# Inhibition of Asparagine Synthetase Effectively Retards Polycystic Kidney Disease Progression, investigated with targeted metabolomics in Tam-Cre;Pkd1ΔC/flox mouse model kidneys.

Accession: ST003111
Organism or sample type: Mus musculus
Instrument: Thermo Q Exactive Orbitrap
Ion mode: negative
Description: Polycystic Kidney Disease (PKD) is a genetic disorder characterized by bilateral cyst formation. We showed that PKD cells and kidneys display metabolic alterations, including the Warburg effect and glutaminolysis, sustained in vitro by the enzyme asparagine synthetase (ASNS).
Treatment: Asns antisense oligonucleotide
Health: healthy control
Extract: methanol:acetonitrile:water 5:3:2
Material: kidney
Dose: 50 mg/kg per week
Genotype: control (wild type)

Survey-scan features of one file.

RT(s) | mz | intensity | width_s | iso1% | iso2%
216 | 112.988 | 8.5e4 | 2 | - | -
217 | 158.943 | 9.0e4 | 5 | - | -
217 | 99.926 | 6.1e5 | 1 | - | -
217 | 201.958 | 4.5e5 | 3 | - | -
217 | 159.942 | 3.9e5 | 12 | - | -
217 | 194.906 | 2.8e5 | 11 | - | -
217 | 441.263 | 8.3e4 | 9 | - | -
217 | 863.565 | 8.0e4 | 4 | - | -
217 | 737.496 | 7.3e4 | 11 | - | -
217 | 134.897 | 7.2e4 | 2 | - | -
217 | 513.355 | 1.0e5 | 10 | - | -
217 | 401.141 | 8.5e4 | 3 | - | -
217 | 101.934 | 8.6e4 | 12 | - | -
218 | 80.917 | 5.6e5 | 9 | - | -
218 | 156.945 | 7.4e5 | 29 | - | -
218 | 342.173 | 1.3e5 | 10 | - | -
218 | 679.547 | 8.7e4 | 6 | - | -
218 | 115.950 | 7.8e4 | 11 | - | -
218 | 835.533 | 9.0e4 | 3 | - | -
219 | 347.094 | 1.2e5 | 11 | - | -
219 | 345.168 | 7.7e4 | 22 | - | -
219 | 343.177 | 7.7e4 | 12 | - | -
219 | 160.943 | 1.9e5 | 13 | - | -
219 | 330.273 | 9.9e4 | 4 | - | -
219 | 181.014 | 7.1e4 | 7 | - | -
220 | 523.349 | 2.3e5 | 3 | 37 | -
220 | 429.213 | 1.7e5 | 2 | - | -
220 | 68.174 | 1.2e5 | 4 | - | -
220 | 70.816 | 1.2e5 | 2 | - | -
220 | 383.190 | 8.6e4 | 4 | - | -
220 | 567.536 | 6.2e5 | 3 | 53 | -
220 | 160.937 | 4.4e5 | 32 | - | -
220 | 757.657 | 4.3e5 | 4 | 62 | -
220 | 116.922 | 1.7e5 | 4 | - | -
220 | 132.923 | 1.5e5 | 11 | - | -
220 | 116.918 | 1.5e5 | 5 | - | -
220 | 653.459 | 1.2e5 | 9 | - | -
220 | 487.268 | 1.1e5 | 2 | - | -
220 | 486.273 | 7.8e4 | 15 | - | -
220 | 200.986 | 7.5e4 | 9 | - | -
220 | 319.241 | 5.4e5 | 4 | 17 | 33
220 | 589.469 | 5.3e5 | 4 | 42 | -
220 | 329.270 | 4.6e5 | 4 | - | -
220 | 93.021 | 1.4e5 | 8 | - | -
220 | 344.175 | 1.4e5 | 4 | - | -
220 | 80.975 | 1.0e5 | 6 | - | -
220 | 571.326 | 8.4e4 | 5 | - | -
220 | 223.118 | 7.8e4 | 7 | - | -
221 | 116.923 | 2.8e5 | 3 | - | -
221 | 130.957 | 7.6e4 | 3 | - | -
221 | 106.041 | 4.4e5 | 2 | - | -
221 | 446.375 | 3.7e5 | 4 | 20 | -
221 | 119.933 | 1.5e5 | 7 | - | -
221 | 116.936 | 1.5e5 | 2 | - | -
221 | 134.897 | 1.0e5 | 4 | - | -
221 | 165.019 | 2.4e5 | 35 | - | -
221 | 117.926 | 1.3e5 | 6 | - | -
222 | 80.917 | 5.2e5 | 16 | - | -
222 | 117.932 | 2.1e5 | 4 | - | -
222 | 158.943 | 1.0e5 | 1 | - | -
222 | 174.934 | 8.0e4 | 12 | - | -
222 | 759.508 | 7.1e4 | 3 | - | -
222 | 83.025 | 4.4e5 | 4 | - | -
222 | 106.041 | 2.0e5 | 2 | - | -
222 | 273.075 | 8.8e4 | 5 | - | -
223 | 309.280 | 8.8e5 | 4 | - | -
223 | 679.546 | 9.8e4 | 3 | - | -
223 | 175.080 | 7.8e4 | 4 | - | -
223 | 87.009 | 6.0e5 | 9 | - | -
223 | 152.986 | 1.2e5 | 6 | - | -
223 | 99.926 | 5.8e5 | 3 | - | -
223 | 158.935 | 8.7e4 | 2 | - | -
223 | 159.030 | 7.7e4 | 13 | - | -
224 | 103.004 | 7.8e5 | 5 | - | -
224 | 245.103 | 3.0e5 | 4 | - | -
224 | 85.030 | 1.1e5 | 1 | - | -
224 | 115.921 | 9.5e4 | 2 | - | -
224 | 639.575 | 9.3e4 | 2 | - | -
224 | 310.283 | 1.8e5 | 4 | - | -
224 | 215.056 | 1.3e5 | 3 | - | -
224 | 240.081 | 1.0e5 | 5 | - | -
224 | 100.934 | 6.1e5 | 3 | - | -
224 | 144.923 | 1.7e5 | 2 | - | -
224 | 73.030 | 1.5e5 | 3 | - | -
224 | 307.194 | 1.2e5 | 4 | - | -
224 | 102.020 | 9.4e4 | 4 | - | -
224 | 367.358 | 9.0e4 | 5 | - | -
224 | 189.040 | 8.0e4 | 7 | - | -
224 | 257.139 | 7.2e4 | 4 | - | -
224 | 87.009 | 6.9e5 | 2 | - | -
224 | 207.106 | 3.0e5 | 4 | - | -
224 | 579.357 | 2.0e5 | 3 | 56 | -
224 | 187.061 | 1.8e5 | 5 | - | -
224 | 136.863 | 1.5e5 | 1 | - | -
224 | 210.044 | 1.2e5 | 2 | - | -
224 | 367.215 | 1.2e5 | 4 | - | -
224 | 248.582 | 1.1e5 | 3 | - | -
224 | 229.072 | 1.1e5 | 3 | - | -
224 | 161.100 | 9.4e4 | 4 | - | -
224 | 317.124 | 9.4e4 | 3 | - | -
224 | 425.364 | 8.6e4 | 2 | - | -
224 | 585.528 | 8.3e4 | 6 | - | -
224 | 418.300 | 8.0e4 | 3 | - | -
224 | 160.062 | 7.8e4 | 2 | - | -
224 | 169.087 | 7.3e4 | 4 | - | -
225 | 285.083 | 4.0e5 | 3 | - | -
225 | 201.077 | 2.7e5 | 3 | - | -
225 | 329.288 | 2.2e5 | 3 | - | -
225 | 101.024 | 2.0e5 | 4 | - | -
225 | 352.207 | 2.0e5 | 4 | - | -
225 | 217.072 | 1.9e5 | 4 | - | -
225 | 97.066 | 1.6e5 | 5 | - | -
225 | 687.579 | 1.6e5 | 2 | - | -
225 | 926.522 | 1.5e5 | 2 | 56 | -
225 | 273.134 | 1.4e5 | 3 | - | -
225 | 91.004 | 1.3e5 | 2 | - | -
225 | 259.082 | 1.3e5 | 3 | - | -
225 | 247.082 | 1.2e5 | 4 | - | -
225 | 353.200 | 1.2e5 | 3 | - | -
225 | 217.108 | 1.1e5 | 3 | - | -
225 | 261.098 | 1.0e5 | 4 | - | -
225 | 723.497 | 9.0e4 | 4 | - | -
225 | 597.368 | 7.9e4 | 3 | - | -
225 | 287.150 | 7.6e4 | 4 | - | -
225 | 874.491 | 7.4e5 | 3 | 65 | 21
225 | 231.087 | 5.6e5 | 3 | 11 | -
225 | 159.066 | 4.5e5 | 3 | - | -
225 | 473.385 | 4.0e5 | 4 | - | -
225 | 902.522 | 3.3e5 | 2 | 59 | 20
225 | 346.993 | 3.1e5 | 3 | - | -
225 | 403.325 | 2.9e5 | 2 | 23 | -
225 | 140.986 | 2.6e5 | 2 | - | -
225 | 129.056 | 2.6e5 | 5 | - | -
225 | 175.061 | 2.5e5 | 4 | - | -
225 | 898.490 | 2.5e5 | 2 | 71 | -
225 | 449.295 | 2.4e5 | 5 | 32 | -
225 | 131.035 | 2.4e5 | 4 | - | -
225 | 259.119 | 2.4e5 | 3 | - | -
225 | 273.098 | 2.4e5 | 3 | - | -
225 | 411.170 | 2.1e5 | 3 | - | -
225 | 922.491 | 2.0e5 | 2 | 63 | -
225 | 533.352 | 1.9e5 | 4 | - | -
225 | 453.271 | 1.9e5 | 4 | - | -
225 | 203.092 | 1.7e5 | 3 | - | -
225 | 243.087 | 1.7e5 | 4 | - | -
225 | 189.077 | 1.6e5 | 3 | - | -
225 | 213.077 | 1.6e5 | 3 | - | -
225 | 168.034 | 1.5e5 | 2 | - | -
225 | 143.071 | 1.5e5 | 6 | - | -
225 | 171.066 | 1.4e5 | 4 | - | -
225 | 193.028 | 1.2e5 | 1 | - | -
225 | 127.040 | 1.2e5 | 2 | - | -
225 | 306.197 | 1.1e5 | 5 | - | -
225 | 227.093 | 1.1e5 | 3 | - | -
225 | 199.098 | 1.0e5 | 2 | - | -
225 | 767.542 | 1.0e5 | 2 | - | -
225 | 289.129 | 1.0e5 | 2 | - | -
225 | 243.124 | 9.7e4 | 6 | - | -
225 | 231.124 | 9.6e4 | 2 | - | -
225 | 389.296 | 9.4e4 | 1 | - | -
225 | 536.406 | 9.2e4 | 4 | - | -
225 | 315.145 | 9.0e4 | 2 | - | -
225 | 347.135 | 8.7e4 | 2 | - | -
225 | 331.176 | 8.5e4 | 1 | - | -
225 | 185.046 | 8.3e4 | 4 | - | -
225 | 547.422 | 7.9e4 | 4 | - | -
225 | 173.118 | 7.8e4 | 2 | - | -
225 | 857.610 | 7.1e4 | 3 | - | -
225 | 229.145 | 7.1e4 | 4 | - | -
225 | 145.051 | 5.5e5 | 2 | - | -
225 | 128.035 | 5.2e5 | 1 | - | -
225 | 215.092 | 4.7e5 | 3 | - | -
225 | 834.529 | 4.6e5 | 2 | 60 | 30
225 | 782.498 | 3.4e5 | 2 | 52 | -
225 | 75.009 | 3.4e5 | 1 | - | -
225 | 467.287 | 3.2e5 | 4 | 27 | -
225 | 885.549 | 2.8e5 | 2 | 52 | -
225 | 161.046 | 2.8e5 | 2 | - | -
225 | 138.971 | 2.7e5 | 3 | - | -
225 | 863.565 | 2.7e5 | 2 | - | -
225 | 173.082 | 2.4e5 | 4 | - | -
225 | 187.098 | 2.4e5 | 4 | - | -
225 | 72.993 | 2.4e5 | 4 | - | -
225 | 786.529 | 2.4e5 | 2 | 47 | -
225 | 103.040 | 2.2e5 | 2 | - | -
225 | 820.564 | 2.0e5 | 2 | 48 | -
225 | 838.560 | 1.9e5 | 2 | 45 | -
225 | 808.513 | 1.9e5 | 2 | 36 | -
225 | 701.594 | 1.9e5 | 4 | 65 | -
225 | 389.292 | 1.8e5 | 12 | - | -
225 | 257.103 | 1.8e5 | 4 | - | -
225 | 121.030 | 1.8e5 | 3 | - | -
225 | 203.056 | 1.7e5 | 4 | - | -
225 | 535.413 | 1.7e5 | 4 | - | -
225 | 116.035 | 1.6e5 | 2 | - | -
225 | 133.051 | 1.6e5 | 2 | - | -
225 | 594.377 | 1.5e5 | 4 | - | -
225 | 185.082 | 1.4e5 | 3 | - | -
225 | 535.403 | 1.4e5 | 4 | - | -
225 | 287.114 | 1.3e5 | 4 | - | -
